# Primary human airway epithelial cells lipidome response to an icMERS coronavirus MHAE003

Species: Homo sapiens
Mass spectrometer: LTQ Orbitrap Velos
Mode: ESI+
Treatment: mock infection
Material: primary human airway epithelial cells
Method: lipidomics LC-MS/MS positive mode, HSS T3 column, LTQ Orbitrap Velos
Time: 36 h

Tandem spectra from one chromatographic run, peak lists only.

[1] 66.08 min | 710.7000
318.3090   12 / 482.7535   12 / 483.8036   11 / 535.6748   10
598.7651   28 / 626.7173   13 / 634.8889   13 / 647.9480   22
652.8154   52 / 653.7452   208 / 654.7599   999 / 655.8507   85
656.9839   12 / 674.7577   20 / 675.8765   30 / 691.9927   81
692.9709   132 / 693.9115   40

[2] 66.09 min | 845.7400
184.1635   999 / 185.1532   241 / 186.1366   86 / 589.7167   15
659.8557   23 / 660.8053   167 / 732.8947   20 / 743.0933   11
785.0922   14 / 786.0403   22 / 787.9393   13 / 789.9537   19
809.8915   23 / 814.0322   16 / 827.0382   73 / 828.0203   439
828.9845   22

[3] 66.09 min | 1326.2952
536.5402   235 / 587.8363   230 / 696.6678   157 / 711.7935   225
724.2466   304 / 728.0829   206 / 739.8342   206 / 740.8884   354
839.2068   195 / 896.0492   485 / 919.1318   207 / 973.2534   277
998.9235   290 / 1015.1304   270 / 1046.2266   235 / 1060.2197   451
1063.9978   289 / 1115.6410   269 / 1141.5713   253 / 1186.2583   270
1189.3073   189 / 1190.4341   491 / 1201.3148   190 / 1226.3127   246
1269.2927   266 / 1291.4916   270 / 1309.4119   999 / 1310.4194   182

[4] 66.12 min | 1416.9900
523.1044   365 / 530.0217   674 / 538.8580   346 / 578.8219   407
812.7218   338 / 818.9937   575 / 840.9216   986 / 841.6305   522
842.8108   408 / 850.7119   697 / 855.7616   934 / 857.0095   430
861.6300   412 / 868.6742   782 / 891.6609   302 / 895.8102   300
1061.2166   452 / 1091.3737   575 / 1230.3280   416 / 1235.2406   547
1245.4008   457 / 1255.2770   352 / 1285.7644   999 / 1357.9214   488
1374.1483   738 / 1385.4204   541 / 1399.1815   974 / 1399.9154   604

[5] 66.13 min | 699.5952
357.3893   452 / 358.0447   30 / 375.3780   160 / 385.4469   28
411.4326   18 / 429.4614   999 / 430.1866   34 / 447.4081   54
540.7892   16 / 554.7825   17 / 567.8369   13 / 568.8134   22
582.8781   19 / 596.8425   12 / 641.8903   21 / 642.7629   14
680.9180   167 / 681.8088   478 / 682.7060   21

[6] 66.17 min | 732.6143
97.1011   27 / 102.9848   289 / 111.1167   22 / 120.9953   999
184.0731   399 / 193.0162   144 / 211.0263   16

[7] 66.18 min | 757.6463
184.2262   38 / 364.3838   63 / 390.4744   34 / 392.4471   44
393.4036   39 / 474.6938   35 / 490.5446   49 / 626.2271   49
627.0693   61 / 641.0001   52 / 644.8356   96 / 645.8280   85
672.1112   38 / 681.8871   45 / 697.9923   76 / 699.1437   58
699.8745   506 / 700.8995   48 / 701.8527   91 / 711.8052   95
712.8829   73 / 715.8708   38 / 721.9801   120 / 725.9830   32
729.1069   55 / 738.9164   209 / 739.9524   999 / 741.1505   39

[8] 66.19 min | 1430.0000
578.6907   290 / 587.4615   162 / 723.9995   125 / 790.8698   166
800.6348   116 / 803.8903   108 / 816.8993   149 / 824.8441   197
832.8634   135 / 851.6742   367 / 852.7173   779 / 853.8132   999
855.1279   166 / 855.8131   123 / 881.7969   264 / 942.3286   188
1078.1554   162 / 1185.4962   123 / 1294.3738   114 / 1343.7404   240
1352.4464   409 / 1358.0729   124 / 1369.6512   303 / 1370.5168   217
1372.1716   236 / 1411.6262   219 / 1412.5431   224 / 1413.6405   321

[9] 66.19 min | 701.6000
167.1331   12 / 181.1757   17 / 269.2838   69 / 270.3176   40
357.3808   395 / 358.3654   444 / 359.3691   153 / 375.3929   112
376.3986   135 / 377.4031   41 / 385.4334   26 / 386.4776   34
412.4193   14 / 413.4672   15 / 428.6970   17 / 429.4515   651
430.4223   999 / 431.4322   432 / 447.5343   12 / 448.4122   18
641.8305   13 / 642.9313   11 / 643.7714   16 / 645.7576   11
681.1895   12 / 682.7638   914 / 683.8048   454 / 684.8570   14

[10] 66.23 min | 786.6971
184.1036   999 / 364.4449   266 / 365.1057   18 / 390.4377   47
392.4442   216 / 423.5042   109 / 504.5880   26 / 550.8524   39
590.4603   17 / 601.8409   71 / 644.9186   18 / 645.8295   23
669.0194   21 / 669.9558   92 / 673.9441   17 / 699.8198   543
724.0695   20 / 726.1740   32 / 726.9893   55 / 727.8829   26
728.9840   51 / 741.1437   19 / 750.0598   28 / 751.0454   37
752.1646   18 / 768.0519   249 / 768.9836   534 / 769.8828   47

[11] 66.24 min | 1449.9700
573.6686   89 / 575.7086   385 / 601.7141   381 / 603.7368   80
821.6060   21 / 829.6139   17 / 831.7653   47 / 847.6840   215
849.6678   946 / 850.6760   33 / 857.7394   58 / 873.7826   15
875.6980   999 / 876.7705   29 / 877.7512   260 / 903.7999   31
1186.1383   13

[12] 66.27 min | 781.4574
223.1889   10 / 295.6870   11 / 325.6628   13 / 340.1355   325
341.0094   15 / 388.1478   38 / 390.4301   80 / 424.6777   16
512.3517   14 / 518.5397   13 / 590.9154   10 / 602.9606   14
682.8396   12 / 694.9514   23 / 707.9250   17 / 710.1110   12
721.6754   30 / 722.7952   10 / 724.8988   44 / 725.8622   147
727.5719   10 / 762.8466   106 / 764.4470   999 / 765.1600   25

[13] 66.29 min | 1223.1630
525.8313   76 / 526.8248   170 / 527.6766   136 / 543.7700   69
556.6673   83 / 560.7780   93 / 600.7310   57 / 608.5952   65
611.8185   85 / 612.8362   144 / 619.6300   122 / 620.7679   70
622.6827   75 / 634.6157   105 / 635.7566   83 / 636.4708   60
638.6731   155 / 646.7738   65 / 696.9586   265 / 698.0485   752
699.0878   999 / 699.9891   314 / 1111.6006   69 / 1121.3374   95
1191.3218   75 / 1205.4010   184 / 1206.2753   110 / 1207.2666   75

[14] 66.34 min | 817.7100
184.1511   999 / 185.1171   68 / 186.1488   13 / 549.7600   12
561.6304   21 / 562.8462   30 / 563.9423   27 / 589.7292   24
631.8054   41 / 632.8041   356 / 633.7304   14 / 676.8374   40
702.8960   15 / 716.1287   10 / 730.0630   12 / 757.8650   32
759.0427   11 / 759.9683   14 / 761.9822   17 / 773.0188   11
782.2139   18 / 799.1884   47 / 799.9806   266 / 800.9926   26

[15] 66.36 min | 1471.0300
726.8815   374 / 843.8634   444 / 853.8037   715 / 867.4773   999
868.7590   266 / 869.7322   746 / 871.6451   489 / 875.6664   396
876.5770   383 / 877.8325   355 / 879.3256   457 / 880.5288   483
894.7725   412 / 895.8416   478 / 897.6768   508 / 899.6875   278
904.8000   275 / 909.7487   287 / 920.8608   420 / 921.7056   389
1107.2529   651 / 1198.6046   489 / 1203.6270   321 / 1269.2861   544
1279.6461   377 / 1410.5588   256 / 1437.6104   774 / 1452.5159   969

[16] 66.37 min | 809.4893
363.3289   62 / 419.3405   96 / 475.4141   134 / 524.7817   89
553.3768   63 / 603.7640   57 / 613.8105   65 / 626.6954   63
627.6989   65 / 655.3571   57 / 682.9296   71 / 684.9396   161
685.9786   139 / 687.8407   88 / 697.7782   268 / 707.6062   58
711.9537   92 / 749.8495   209 / 750.7659   414 / 751.8750   102
752.9609   115 / 753.8269   999 / 765.5089   85 / 766.6785   183
773.9526   103 / 791.0295   728 / 792.0712   889 / 792.8357   74

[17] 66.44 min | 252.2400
113.8693   15 / 125.8501   10 / 138.1582   999 / 138.9523   60
155.1687   276 / 196.0227   32 / 235.2218   50

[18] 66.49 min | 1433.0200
501.6645   240 / 565.7186   389 / 627.6100   265 / 630.8116   240
675.6490   247 / 816.8997   234 / 821.8196   273 / 826.5681   286
844.8517   324 / 845.9043   273 / 849.8611   540 / 850.8834   503
872.9651   264 / 881.0631   231 / 996.9808   306 / 1010.3386   236
1059.4131   230 / 1222.8412   279 / 1230.5964   574 / 1327.4189   521
1363.4170   250 / 1370.6794   411 / 1374.3196   494 / 1383.5800   281
1414.6270   947 / 1415.4608   999 / 1416.4075   239 / 1423.5074   468

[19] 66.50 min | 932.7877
549.7286   54 / 575.7269   63 / 577.7328   177 / 587.7140   49
597.7252   50 / 601.7149   94 / 603.7639   312 / 605.8376   71
615.7367   295 / 617.6865   73 / 631.8608   99 / 632.9186   54
633.8425   104 / 643.8196   54 / 659.8412   69 / 755.9868   63
769.9675   53 / 852.0646   82 / 869.9618   190 / 873.1399   58
880.0513   275 / 882.0399   999 / 897.3982   107 / 898.0721   759
899.1700   85 / 914.1055   140 / 915.1315   548 / 916.0449   219

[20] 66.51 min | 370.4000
95.0686   155 / 109.1276   122 / 162.2023   210 / 176.2295   259
195.1351   347 / 218.2649   141 / 259.3045   327 / 269.1354   92
301.7420   135 / 311.2989   109 / 313.3851   133 / 329.1448   999

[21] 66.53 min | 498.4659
408.4562   5 / 483.4397   6 / 498.4666   999

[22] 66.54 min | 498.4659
408.6673   999 / 479.7559   718 / 480.7404   702

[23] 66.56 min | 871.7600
184.0836   999 / 185.0519   112 / 186.0957   36 / 559.7820   29
561.9181   17 / 575.7451   30 / 577.7181   17 / 587.6700   20
589.7186   37 / 614.7958   27 / 615.6584   207 / 619.6650   18
686.8997   112 / 759.8447   17 / 762.7495   20 / 784.0536   17
794.0537   15 / 811.0677   19 / 811.9714   43 / 813.1036   21
813.9307   19 / 826.2056   17 / 827.2035   17 / 836.1273   43
840.1412   19 / 853.0603   154 / 853.9985   516 / 854.9034   50

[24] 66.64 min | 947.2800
386.4723   102 / 575.6577   97 / 577.7144   67 / 603.5466   102
633.7637   87 / 645.7335   72 / 663.8005   65 / 845.9683   73
853.0742   74 / 866.1541   68 / 870.1957   109 / 871.0959   93
872.0497   65 / 880.1077   82 / 883.8965   306 / 887.3123   147
888.0287   197 / 889.1389   219 / 892.0858   89 / 893.9641   119
898.0215   121 / 902.1853   79 / 911.7782   219 / 912.3904   101
913.0884   80 / 915.0618   111 / 929.0842   999 / 930.0579   451

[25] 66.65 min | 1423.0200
547.6639   110 / 548.7484   99 / 573.6817   90 / 574.8120   341
575.7219   154 / 576.7654   468 / 601.7266   141 / 602.8452   117
799.8147   73 / 820.4346   110 / 821.6840   563 / 822.6418   195
827.6611   85 / 845.8755   118 / 846.7164   71 / 847.7297   873
848.7224   668 / 849.7970   999 / 850.7462   669 / 873.7423   144
874.6914   156 / 875.8055   224 / 876.8141   380 / 1138.4573   63
1334.8114   70 / 1363.6793   62 / 1405.5157   262 / 1406.1471   69

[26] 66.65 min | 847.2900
184.2320   797 / 185.2339   113 / 191.2208   62 / 207.1299   360
208.2082   139 / 209.2526   47 / 221.2397   970 / 222.2534   416
225.2673   45 / 265.1837   48 / 281.1500   297 / 282.1736   214
295.2554   934 / 296.2736   603 / 369.2830   999 / 370.2936   827
443.2653   134 / 444.3685   107 / 517.1546   66 / 518.2445   57
573.7682   38 / 592.6266   42 / 661.9767   284 / 740.6549   46
787.0472   40 / 814.8794   36 / 829.0732   455 / 830.3079   658

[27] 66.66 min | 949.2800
550.8394   120 / 551.7814   200 / 577.8373   240 / 578.9365   93
610.8125   125 / 615.8023   108 / 664.5300   172 / 751.7324   99
800.0718   136 / 801.1772   97 / 809.1372   118 / 859.2157   106
863.9668   129 / 871.4332   134 / 872.8723   183 / 886.1708   171
890.1357   143 / 891.1414   159 / 892.2451   117 / 893.9462   95
898.0688   109 / 900.2024   131 / 913.6865   416 / 914.6323   162
917.1733   143 / 931.0930   999 / 931.9875   661 / 933.0870   175

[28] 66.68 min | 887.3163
117.1320   56 / 137.9581   62 / 149.0123   65 / 184.0730   999
185.0767   146 / 192.8920   68 / 225.0914   55 / 292.1274   61
362.1643   63 / 376.7319   62 / 475.1249   65

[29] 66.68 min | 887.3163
549.5786   46 / 575.5490   117 / 577.8356   50 / 589.8414   47
602.7618   54 / 603.8913   58 / 605.7227   59 / 613.6212   57
615.6819   63 / 627.8102   47 / 702.0835   56 / 702.9133   77
729.8229   55 / 799.8461   55 / 811.2556   52 / 813.8215   74
827.0630   224 / 827.9861   72 / 829.1858   59 / 830.1787   103
842.0994   63 / 843.1415   52 / 851.0582   58 / 852.0999   101
855.0526   67 / 869.1042   999 / 870.0522   661 / 870.9058   73

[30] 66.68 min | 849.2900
149.0448   671 / 150.0435   134 / 151.0415   100 / 167.0553   285
184.0732   350 / 185.0770   111 / 221.0843   999 / 222.0844   416
223.0810   286 / 225.0427   748 / 226.0427   299 / 227.0389   250
239.0947   546 / 240.0956   219 / 241.0909   194 / 274.9697   212
281.0506   178 / 282.0510   118 / 283.0501   77 / 295.1029   223
296.1033   148 / 297.0996   87 / 298.1027   64 / 299.0610   359
300.0620   239 / 301.0585   162 / 355.0710   70 / 575.5021   134

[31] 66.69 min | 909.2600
149.0446   899 / 167.0551   296 / 221.0840   942 / 222.0844   346
225.0427   696 / 226.0423   296 / 239.0946   565 / 281.0508   350
282.0516   224 / 283.0480   215 / 285.0093   352 / 286.0094   257
299.0614   598 / 300.0623   425 / 301.0586   241 / 341.0171   413
342.0176   294 / 343.0150   275 / 355.0690   999 / 356.0697   856
357.0671   678 / 358.0680   363 / 359.0281   899 / 360.0285   697
361.0254   654 / 362.0251   266 / 430.0880   290 / 431.0861   303

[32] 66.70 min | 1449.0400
547.6632   276 / 572.5729   138 / 575.7441   133 / 599.7798   224
601.8118   172 / 602.7940   153 / 822.6855   183 / 845.7731   208
846.9825   210 / 847.7775   186 / 848.7310   244 / 849.7423   130
850.6660   225 / 853.6216   342 / 854.7998   419 / 855.7642   387
856.8361   137 / 871.7499   180 / 872.8605   430 / 873.8319   999
874.7990   599 / 875.6937   494 / 876.6234   276 / 882.6708   139
899.5302   422 / 900.7180   288 / 1430.7374   324 / 1431.6121   321

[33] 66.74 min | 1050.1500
268.2991   13 / 269.3050   11 / 296.3310   16 / 297.3346   15
445.3183   163 / 473.3501   46 / 501.3827   26 / 524.5756   478
525.5794   999 / 526.5831   516

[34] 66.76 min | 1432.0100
771.7268   274 / 813.7318   318 / 828.8123   307 / 845.8666   226
846.8885   236 / 853.7506   541 / 854.9229   411 / 871.5649   298
873.9290   226 / 885.9167   432 / 965.3076   298 / 1048.2905   210
1049.3983   257 / 1070.0071   194 / 1079.2166   244 / 1088.4246   215
1219.3885   180 / 1295.4897   325 / 1332.7471   247 / 1364.2136   200
1368.2018   198 / 1372.7693   194 / 1373.7682   285 / 1374.5802   195
1396.6815   302 / 1400.4069   469 / 1414.4570   999 / 1416.0684   223

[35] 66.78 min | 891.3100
549.7567   61 / 563.6522   212 / 564.9868   26 / 577.7920   111
589.7719   181 / 590.7562   78 / 591.7444   160 / 592.7616   40
597.6705   34 / 609.7371   30 / 616.6475   44 / 617.9111   42
686.8784   30 / 708.9052   41 / 719.0831   25 / 750.8469   26
803.8818   36 / 828.1760   32 / 831.0457   34 / 832.8865   999
833.6547   70 / 845.2488   65 / 846.0200   99 / 848.4028   39
855.9329   50 / 873.2043   212 / 874.1395   226 / 875.0563   27

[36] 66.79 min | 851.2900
207.0825   237 / 209.1015   271 / 221.1127   602 / 222.1413   548
223.1392   760 / 224.1491   251 / 282.2543   173 / 283.1549   338
295.1538   494 / 296.1993   478 / 297.1899   814 / 298.2128   441
299.2252   206 / 369.2565   441 / 370.2885   603 / 371.2629   999
372.2602   733 / 373.2313   334 / 374.3210   236 / 576.7998   483
577.7706   408 / 709.8385   516 / 791.7838   180 / 792.8445   335
795.9240   223 / 833.0872   546 / 833.9645   580 / 834.5809   651

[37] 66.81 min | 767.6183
403.2790   47 / 441.5161   41 / 457.5197   90 / 459.4924   80
515.6132   91 / 539.5054   159 / 626.9427   41 / 636.9401   100
637.8872   40 / 650.9949   64 / 655.8442   63 / 662.8892   47
669.9340   41 / 678.9305   35 / 692.9764   37 / 693.7926   185
707.7008   122 / 708.8312   55 / 709.9218   137 / 710.8187   136
711.7926   985 / 723.6991   83 / 724.7599   45 / 730.9630   38
732.1169   53 / 749.0093   267 / 749.9224   999 / 750.8105   89

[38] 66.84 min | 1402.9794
450.5244   195 / 515.5510   165 / 577.7012   267 / 678.7048   191
719.7766   244 / 745.0894   168 / 745.8668   267 / 765.6769   551
774.9048   203 / 792.6311   306 / 800.9957   316 / 811.8116   231
814.6343   224 / 821.0438   220 / 824.2365   165 / 879.2329   193
1011.0205   302 / 1050.0658   184 / 1122.5780   227 / 1292.4581   209
1327.7524   352 / 1341.6063   217 / 1342.2787   256 / 1349.2980   194
1358.7384   205 / 1359.6852   408 / 1385.7024   999 / 1386.4766   552

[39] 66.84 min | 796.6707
100.1134   49 / 102.1241   61 / 184.0731   999 / 207.0256   58
212.8779   48 / 254.9574   57 / 294.3171   185 / 295.2390   50
314.2650   49 / 346.1964   53 / 450.8393   56 / 537.5182   47
537.5631   49 / 612.9282   52 / 745.5079   100 / 764.1913   58
778.7125   228

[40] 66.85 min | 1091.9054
433.4350   45 / 473.5227   93 / 487.5538   74 / 488.5634   75
489.5471   13 / 505.5510   495 / 506.4830   11 / 524.8004   18
525.8176   15 / 533.5566   17 / 538.8672   24 / 539.8107   35
540.7891   14 / 551.8876   15 / 552.8456   36 / 553.8711   25
566.8411   16 / 567.9111   21 / 569.8448   13 / 587.7346   219
728.7966   31 / 825.8876   84 / 1020.1135   143 / 1043.2010   52
1060.1899   999 / 1061.1292   17 / 1073.3379   15 / 1074.2853   25

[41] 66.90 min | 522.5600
300.4453   964 / 504.7558   999

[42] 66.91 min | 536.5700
281.2381   129 / 492.7910   62 / 499.8099   20 / 500.6844   27
503.2650   214 / 517.7557   91 / 519.0967   999 / 519.8875   99

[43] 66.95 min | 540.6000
484.7667   64 / 521.8627   999 / 522.8298   147

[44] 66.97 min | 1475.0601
575.7297   148 / 576.8566   65 / 599.5792   27 / 601.7652   22
603.7307   129 / 604.7717   59 / 717.7993   31 / 745.7739   21
853.7107   491 / 854.6876   262 / 871.7261   890 / 872.7482   454
873.8112   42 / 874.7266   22 / 881.7428   518 / 882.7432   348
883.8502   31 / 897.5403   30 / 898.9352   30 / 899.7572   999
900.7601   440 / 901.8315   36 / 1192.0940   31 / 1193.0907   35
1220.2096   25 / 1221.1439   25 / 1456.4487   29 / 1457.5527   31

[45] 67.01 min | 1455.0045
95.0855   46 / 143.9543   50 / 177.0693   51 / 187.0181   44
256.9575   87 / 265.2506   70 / 274.9691   999 / 275.9732   131
276.9733   239 / 299.3425   46 / 394.0564   46 / 538.5750   55
541.6339   49 / 570.8674   44 / 572.6323   51 / 575.4989   70
576.5042   104 / 577.5108   145 / 578.5129   106 / 604.5388   213
605.5388   240 / 606.5436   162 / 866.2779   45 / 1070.3870   52
1143.9635   60 / 1246.3296   65 / 1251.6940   63 / 1298.3536   89

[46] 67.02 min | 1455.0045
575.7427   146 / 576.6873   401 / 577.7601   304 / 578.7837   138
579.7896   27 / 603.8529   161 / 604.7054   331 / 605.7384   411
606.8566   151 / 826.8643   26 / 833.5631   80 / 834.7126   34
849.7756   238 / 850.7113   525 / 851.7301   853 / 852.6783   694
853.7185   182 / 860.7521   45 / 863.9489   43 / 876.7671   30
877.7734   129 / 878.7197   634 / 879.7433   999 / 880.7303   775
881.7161   182 / 893.7819   35 / 1437.6266   39 / 1438.3684   64

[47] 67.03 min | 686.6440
343.1399   37 / 355.2273   33 / 383.4330   34 / 384.4203   69
387.4647   236 / 406.4774   40 / 429.2141   99 / 430.2389   120
431.1869   207 / 432.2201   51 / 523.6819   40 / 554.8843   76
559.8221   51 / 587.9795   39 / 601.7459   32 / 609.8238   35
626.8527   52 / 627.8351   137 / 628.8033   110 / 629.7720   41
630.9120   57 / 644.9421   32 / 650.9291   62 / 651.8127   180
656.0729   37 / 667.8851   353 / 668.8823   999 / 669.7961   410

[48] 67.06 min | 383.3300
81.1013   662 / 107.0869   999 / 147.0372   362 / 186.9818   473
199.1218   257 / 243.3032   643 / 303.3729   250 / 313.7384   248
322.6540   321 / 327.3016   981 / 351.2299   261 / 366.7223   451

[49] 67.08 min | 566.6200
267.2685   56 / 282.3158   127 / 300.3263   462 / 566.6197   999

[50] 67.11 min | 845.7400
184.1771   999 / 185.1904   43 / 186.1497   15 / 551.8887   12
589.7281   59 / 659.8938   20 / 660.8787   327 / 704.0634   12
705.0134   113 / 788.0508   20 / 810.0856   11 / 811.0468   12
814.0907   12 / 827.1691   71 / 828.0211   259

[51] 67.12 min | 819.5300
184.1201   271 / 185.0912   57 / 322.1277   352 / 444.8805   61
445.6530   999 / 446.3769   111 / 461.6637   39 / 464.4864   45
537.5109   48 / 538.8546   39 / 553.6349   56 / 606.9889   38
632.9185   75 / 633.8904   65 / 634.8268   365 / 687.8837   65
699.9979   54 / 721.9736   57 / 745.0673   48 / 759.1805   50
759.9934   122 / 761.8744   46 / 763.8588   66 / 775.0461   46
787.1503   69 / 801.0665   499 / 802.0811   576 / 802.8074   394
